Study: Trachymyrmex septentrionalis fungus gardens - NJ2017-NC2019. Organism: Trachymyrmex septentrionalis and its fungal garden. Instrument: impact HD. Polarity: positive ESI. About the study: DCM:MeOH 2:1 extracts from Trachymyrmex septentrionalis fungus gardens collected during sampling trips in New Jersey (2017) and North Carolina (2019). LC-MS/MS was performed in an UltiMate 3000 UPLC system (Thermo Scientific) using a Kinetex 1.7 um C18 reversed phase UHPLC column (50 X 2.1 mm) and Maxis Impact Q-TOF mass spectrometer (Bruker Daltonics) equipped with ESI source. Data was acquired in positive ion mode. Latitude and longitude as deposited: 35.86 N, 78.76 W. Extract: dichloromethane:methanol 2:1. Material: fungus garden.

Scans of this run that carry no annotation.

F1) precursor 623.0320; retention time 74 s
strong (>30%): 623.032 540.004 477.985 558.015
medium (5-30%): 393.963 475.989 455.981 413.970 415.966 331.943 351.950 541.007 289.930 457.978

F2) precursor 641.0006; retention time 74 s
strong (>30%): 602.023
medium (5-30%): 307.996

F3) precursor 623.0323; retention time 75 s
strong (>30%): 623.032 540.004 477.985
medium (5-30%): 558.015 475.989 393.963 455.982 415.966 413.970 541.007 331.943 351.950 289.931 457.980

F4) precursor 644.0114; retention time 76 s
strong (>30%): 644.010
medium (5-30%): 602.026 582.019
weak (<5%): 603.011 637.970

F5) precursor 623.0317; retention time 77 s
strong (>30%): 623.032 540.004 477.987 558.015
medium (5-30%): 393.963 455.983 475.990 413.970 415.967 331.943 541.008 351.951 289.930 457.979

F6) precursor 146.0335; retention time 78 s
strong (>30%): 146.033
medium (5-30%): 117.026 91.020 118.032 128.021 104.016
weak (<5%): 95.014 92.023

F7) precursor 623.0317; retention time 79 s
strong (>30%): 623.032 540.004 477.985 558.015
medium (5-30%): 393.963 475.989 455.982 413.970 415.966 331.943 541.009 351.949 457.979 289.930

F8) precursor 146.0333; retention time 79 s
strong (>30%): 146.033
medium (5-30%): 91.019 117.027 118.035 128.020 104.016
weak (<5%): 78.004 105.021

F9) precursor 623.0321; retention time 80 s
strong (>30%): 623.032 540.004 477.985
medium (5-30%): 558.016 393.963 475.989 455.982 415.966 413.970 541.005 331.942 351.950 457.979 289.930

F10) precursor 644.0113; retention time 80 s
strong (>30%): 644.008 602.017
medium (5-30%): 582.015
weak (<5%): 318.486

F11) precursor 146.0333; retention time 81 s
strong (>30%): 146.033
medium (5-30%): 128.021 118.034 91.020 117.026 104.018
weak (<5%): 77.004 119.038 95.015

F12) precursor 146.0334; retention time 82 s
strong (>30%): 146.033
medium (5-30%): 91.019 118.034 117.026 104.016 128.019
weak (<5%): 95.015 76.998

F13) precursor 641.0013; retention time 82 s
strong (>30%): 602.023
medium (5-30%): 603.016 622.028

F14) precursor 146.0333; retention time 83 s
strong (>30%): 146.034
medium (5-30%): 117.026 118.033 91.019 104.017 128.019
weak (<5%): 77.002 123.985

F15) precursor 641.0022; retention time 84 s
strong (>30%): 602.017

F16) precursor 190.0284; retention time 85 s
strong (>30%): 162.030 144.017
medium (5-30%): 116.019 163.033 89.003
weak (<5%): 117.021

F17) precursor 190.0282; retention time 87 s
strong (>30%): 162.030 144.017
medium (5-30%): 116.019 163.034 89.004

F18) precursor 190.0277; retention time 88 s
strong (>30%): 162.030 144.017
medium (5-30%): 116.019 89.003 163.034

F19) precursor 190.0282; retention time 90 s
strong (>30%): 162.030 144.017
medium (5-30%): 116.019 89.003 163.034

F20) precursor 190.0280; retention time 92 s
strong (>30%): 162.030 144.017 116.019
medium (5-30%): 89.004 163.034

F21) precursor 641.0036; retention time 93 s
strong (>30%): 602.023
medium (5-30%): 622.026 582.008

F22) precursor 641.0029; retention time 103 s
strong (>30%): 602.021
medium (5-30%): 603.026

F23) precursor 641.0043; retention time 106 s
strong (>30%): 602.021
medium (5-30%): 603.027 622.030

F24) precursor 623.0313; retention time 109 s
strong (>30%): 623.032 540.004 477.985
medium (5-30%): 558.015 393.962 475.989 455.982 413.970 415.966 541.007 331.942 351.950 289.930 457.978

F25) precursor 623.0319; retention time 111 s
strong (>30%): 623.032 540.004 477.985
medium (5-30%): 558.016 475.989 393.963 455.981 415.966 413.971 331.942 541.006 351.951 289.931 457.980

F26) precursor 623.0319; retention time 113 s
strong (>30%): 623.031 540.003 477.985 558.014
medium (5-30%): 393.963 475.989 455.982 413.969 331.943 415.966 541.007 351.951 457.978 289.929

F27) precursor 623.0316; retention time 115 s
strong (>30%): 623.033 540.004 477.986
medium (5-30%): 558.015 475.989 393.963 455.982 413.970 415.966 541.008 331.943 351.950 457.977 289.930

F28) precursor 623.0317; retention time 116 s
strong (>30%): 623.032 540.004 477.985
medium (5-30%): 558.015 393.963 475.989 455.984 413.970 415.965 331.942 541.007 351.950 289.929 457.977

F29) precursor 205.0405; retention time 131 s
strong (>30%): 147.028
medium (5-30%): 205.041 148.031 130.004 129.015 148.012 92.013 84.924 131.030
weak (<5%): 132.015

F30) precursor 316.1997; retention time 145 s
strong (>30%): 102.059
medium (5-30%): 316.198 123.087 115.008 81.034 84.045 128.077 184.147
weak (<5%): 124.090

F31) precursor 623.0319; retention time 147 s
strong (>30%): 623.032 540.004 477.985
medium (5-30%): 558.015 393.962 475.989 455.982 415.965 413.971 541.005 331.943 351.950 289.931
weak (<5%): 457.978

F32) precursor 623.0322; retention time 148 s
strong (>30%): 623.032 540.004 477.985
medium (5-30%): 558.014 475.988 393.963 455.982 413.970 415.966 541.007 331.944 351.951 457.977 289.929

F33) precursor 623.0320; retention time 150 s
strong (>30%): 623.031 540.004 477.985 558.015
medium (5-30%): 393.963 475.989 455.982 413.970 415.967 331.943 541.007 351.950 289.929 457.980

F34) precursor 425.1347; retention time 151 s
strong (>30%): 425.133
medium (5-30%): 114.098 140.043 423.154 255.070
weak (<5%): 186.105

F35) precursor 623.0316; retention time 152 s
strong (>30%): 623.031 540.004 477.985 558.015
medium (5-30%): 475.990 393.963 455.983 413.970 415.965 331.943 541.006 351.951 289.930 457.979

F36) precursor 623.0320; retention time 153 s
strong (>30%): 623.031 540.004 477.985 558.015
medium (5-30%): 393.962 475.990 455.982 413.970 415.965 331.943 541.008 351.950 289.929 457.979

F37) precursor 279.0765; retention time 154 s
strong (>30%): 124.057 204.023 108.012 155.985 186.011
medium (5-30%): 92.015 213.093 279.077 122.042 125.061
weak (<5%): 214.095 110.028 205.026 109.017

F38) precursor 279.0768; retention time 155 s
strong (>30%): 124.057 108.012 204.023 155.986
medium (5-30%): 92.015 186.011 213.094 279.077 122.042 125.060
weak (<5%): 109.016 95.026

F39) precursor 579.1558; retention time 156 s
strong (>30%): 301.060
medium (5-30%): 302.063 279.105 281.122
weak (<5%): 299.131 293.161 323.098

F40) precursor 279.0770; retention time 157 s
strong (>30%): 124.057 108.012 204.023 155.986
medium (5-30%): 92.015 186.011 213.094 279.077 125.059 122.041 95.026
weak (<5%): 109.016 125.043

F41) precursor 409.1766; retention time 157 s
strong (>30%): 409.175 229.103
medium (5-30%): 203.033 230.109
weak (<5%): 407.190 231.115 140.041 121.070 274.157 303.079

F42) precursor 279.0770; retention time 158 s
strong (>30%): 124.057 108.012 204.023 155.986
medium (5-30%): 186.011 92.015 213.094 122.041 125.059 279.076 95.026 123.049
weak (<5%): 125.044 109.016

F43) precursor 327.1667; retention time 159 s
strong (>30%): 327.167
medium (5-30%): 325.147
weak (<5%): 178.064 173.073 191.060

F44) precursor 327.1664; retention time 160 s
strong (>30%): 327.166
medium (5-30%): 325.149 145.072 187.125 149.070 175.089
weak (<5%): 189.068 233.133 109.067 265.126

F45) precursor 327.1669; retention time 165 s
strong (>30%): 327.167
medium (5-30%): 325.151 116.076 123.084 177.065 91.018 237.090 267.098 109.067 166.064 173.069

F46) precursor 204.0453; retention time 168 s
strong (>30%): 162.030 144.018
medium (5-30%): 116.019

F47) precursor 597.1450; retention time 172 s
strong (>30%): 287.041 303.037
medium (5-30%): 323.135 325.148 136.013 311.172 304.043 324.179 327.166 298.187 288.044
weak (<5%): 309.155 268.109

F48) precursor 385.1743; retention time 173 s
strong (>30%): 385.175
medium (5-30%): 207.116 383.198 383.159 211.003 109.069 137.035 145.075 142.051 303.000 195.007 223.111
weak (<5%): 135.017 135.086

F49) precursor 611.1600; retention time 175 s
strong (>30%): 303.039
medium (5-30%): 311.172 304.042 303.001 327.168 355.165
weak (<5%): 354.190 365.137 609.313

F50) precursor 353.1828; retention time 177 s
strong (>30%): 353.186
medium (5-30%): 351.166 159.094 173.071 121.034 351.133 203.122 193.062 171.012 160.987 149.074 171.094 145.076
weak (<5%): 139.013

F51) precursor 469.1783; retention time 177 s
strong (>30%): 304.041 303.036 305.043 191.061
medium (5-30%): 307.116 467.225 308.122 192.064 325.129 163.016 137.032 289.098 258.037 127.009

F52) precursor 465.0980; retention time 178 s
strong (>30%): 303.037
medium (5-30%): 304.041 153.102
weak (<5%): 135.090 305.044

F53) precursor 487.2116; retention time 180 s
strong (>30%): 487.211
medium (5-30%): 335.085
weak (<5%): 355.162 336.088 275.061 485.196 203.033 295.174 484.296 184.049 293.164 317.072 185.018 485.305

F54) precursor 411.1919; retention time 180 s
strong (>30%): 411.192
medium (5-30%): 351.168 409.175 233.140 409.213 333.157 197.114
weak (<5%): 149.071 247.012 145.073 173.109 352.173 137.069 140.044

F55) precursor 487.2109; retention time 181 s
strong (>30%): 487.211
medium (5-30%): 335.085
weak (<5%): 355.163 336.086 485.194 485.247 484.298 123.088 86.061 277.037 485.309 289.093 167.054

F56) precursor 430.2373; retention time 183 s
strong (>30%): 216.104 159.040
medium (5-30%): 123.087 115.008 217.108 430.238 102.058 242.121 99.011 303.038 81.033
weak (<5%): 176.069

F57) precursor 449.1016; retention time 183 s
strong (>30%): 287.041 317.017
medium (5-30%): 288.045 284.991 318.021

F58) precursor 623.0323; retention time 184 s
strong (>30%): 623.032 540.004 477.985 558.016
medium (5-30%): 475.990 393.963 455.982 413.970 415.966 331.943 541.007 351.951 289.930 457.979

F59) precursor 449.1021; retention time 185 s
strong (>30%): 287.042
medium (5-30%): 288.045 303.037

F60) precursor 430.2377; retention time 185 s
strong (>30%): 216.103 159.039
medium (5-30%): 217.106 115.008 123.087 430.237 102.058 99.010 160.043 135.052
weak (<5%): 121.069 176.068 224.039 105.037

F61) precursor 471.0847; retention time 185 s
strong (>30%): 471.084 309.024 308.017
medium (5-30%): 325.021 287.040 185.019 379.031 355.252 469.270 310.025
weak (<5%): 82.030 361.017 173.109 161.038

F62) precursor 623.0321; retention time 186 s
strong (>30%): 623.032 540.003 477.984
medium (5-30%): 558.014 475.989 393.962 455.984 415.966 331.942 413.970 541.006 351.949 457.978 289.929

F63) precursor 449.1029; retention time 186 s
strong (>30%): 303.037 287.042
medium (5-30%): 304.041 288.045 84.993

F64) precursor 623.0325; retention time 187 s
strong (>30%): 623.032 540.004 558.015 477.986
medium (5-30%): 475.990 393.962 455.982 415.966 413.971 331.943 541.008 351.951 289.930 457.978

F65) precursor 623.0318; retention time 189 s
strong (>30%): 623.031 540.004 477.985
medium (5-30%): 558.015 393.963 475.990 455.982 415.965 413.970 331.943 541.008 351.950 289.931 457.978

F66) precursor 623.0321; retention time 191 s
strong (>30%): 623.032 540.004 477.985 558.015
medium (5-30%): 475.990 393.964 455.982 415.966 331.943 413.970 541.007 351.949 289.932 457.978

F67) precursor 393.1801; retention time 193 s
strong (>30%): 393.180
medium (5-30%): 148.995 391.196 197.020 215.127 161.068 229.062 335.175 149.069 149.107 131.056 161.036 391.126 327.081

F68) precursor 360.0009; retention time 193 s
strong (>30%): 297.134 216.102
medium (5-30%): 251.126 202.086 298.143 143.066 217.063 343.142 342.252 252.133 99.010 284.213 163.049 151.048

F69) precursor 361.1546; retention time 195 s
strong (>30%): 297.135 251.127 217.066
medium (5-30%): 224.102 209.076 343.143 298.140 185.074 203.051 223.094 252.129 279.127 233.115 255.084

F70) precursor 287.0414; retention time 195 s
strong (>30%): 287.041
medium (5-30%): 152.992 213.037 120.998 164.994
weak (<5%): 231.048 241.031 136.996 157.037 203.049 258.037 147.019 129.041 143.057

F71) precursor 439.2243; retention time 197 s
strong (>30%): 439.225
medium (5-30%): 369.181 259.150
weak (<5%): 261.167 277.163 437.241 185.021 437.208 203.032 119.055 436.257 437.174 173.110 371.186

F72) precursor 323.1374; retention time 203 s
strong (>30%): 131.057 129.041 142.049 159.055 143.057 156.067 141.043 105.038 171.093
medium (5-30%): 91.019 119.056 128.033 145.074 157.077

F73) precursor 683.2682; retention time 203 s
strong (>30%): 345.121 363.133 361.117 379.128 346.124
medium (5-30%): 285.096 380.134 343.103 347.132 345.180 301.096 364.133 362.123 359.142

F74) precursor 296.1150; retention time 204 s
strong (>30%): 279.087 221.078 249.075
medium (5-30%): 280.089 234.049 206.053 250.078 223.091 222.082 235.058 233.071 236.069 178.054
weak (<5%): 248.068

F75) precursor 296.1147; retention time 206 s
strong (>30%): 279.088 221.077 249.074
medium (5-30%): 234.049 280.091 206.053 250.082 208.065 178.053 236.063 222.080 233.081 190.057 207.061

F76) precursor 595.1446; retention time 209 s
strong (>30%): 147.017 287.042
medium (5-30%): 148.021 288.045 557.307
weak (<5%): 119.018 291.072

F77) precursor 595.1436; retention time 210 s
strong (>30%): 147.017 287.041
medium (5-30%): 148.021 288.044
weak (<5%): 557.305

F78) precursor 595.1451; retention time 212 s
strong (>30%): 147.018 287.042
medium (5-30%): 148.021 288.042 119.019 291.075
weak (<5%): 593.330

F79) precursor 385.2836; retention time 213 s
strong (>30%): 385.284
medium (5-30%): 383.269 383.165 121.069 337.061 109.033 161.071 383.215
weak (<5%): 131.021 157.075 177.065 241.102 121.034 147.055

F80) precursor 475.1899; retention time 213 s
strong (>30%): 475.189 205.028
medium (5-30%): 266.063 267.065 189.031 473.301
weak (<5%): 285.169 105.039 157.077 268.074 473.274 231.082 209.101 163.088

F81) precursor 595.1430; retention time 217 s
strong (>30%): 147.018 287.041
medium (5-30%): 288.045 148.022
weak (<5%): 119.019 291.072

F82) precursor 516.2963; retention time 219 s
strong (>30%): 208.044 337.241 462.261 473.319 125.993
medium (5-30%): 173.109 463.265 161.071 231.123 159.093 185.109 213.145 187.126 161.107

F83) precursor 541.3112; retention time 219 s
strong (>30%): 541.311
medium (5-30%): 147.979 209.097 539.282 413.258 209.060 229.129 484.244 332.098 485.246 155.083 137.030 358.077 107.054

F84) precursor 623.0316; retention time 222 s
strong (>30%): 623.032 540.004 477.984
medium (5-30%): 558.015 475.989 393.963 455.982 413.970 331.943 415.967 541.006 351.950 289.928 457.977

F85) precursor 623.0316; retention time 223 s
strong (>30%): 623.031 540.004 477.985 558.015
medium (5-30%): 393.963 475.989 455.982 415.967 413.969 331.942 541.007 351.950 289.929 457.977

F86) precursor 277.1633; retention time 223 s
strong (>30%): 277.164
medium (5-30%): 248.056 93.034 105.036 222.037 213.098 121.067 220.058 219.049

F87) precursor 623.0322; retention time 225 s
strong (>30%): 623.032 540.004 477.985
medium (5-30%): 558.015 475.989 393.963 455.982 413.970 331.943 415.965 541.006 289.930 351.951 457.977

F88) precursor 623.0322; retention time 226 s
strong (>30%): 623.031 540.004 477.985 558.014
medium (5-30%): 475.989 455.981 393.962 415.966 413.971 331.943 351.951 541.007 289.929 457.978

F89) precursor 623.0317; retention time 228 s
strong (>30%): 623.032 540.004 477.985 558.015
medium (5-30%): 475.989 393.962 455.982 413.970 331.942 415.966 541.005 351.951 289.929 457.980

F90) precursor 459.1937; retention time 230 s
strong (>30%): 459.193 250.065 189.030
medium (5-30%): 205.027 251.070 185.111 369.189 199.127 231.079 145.074 241.141
weak (<5%): 219.041 95.052 211.129

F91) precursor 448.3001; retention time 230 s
strong (>30%): 448.300 209.098
medium (5-30%): 329.161 181.065 194.070 245.099 178.074 233.096 173.110 95.050 343.175 133.077 361.191 143.059
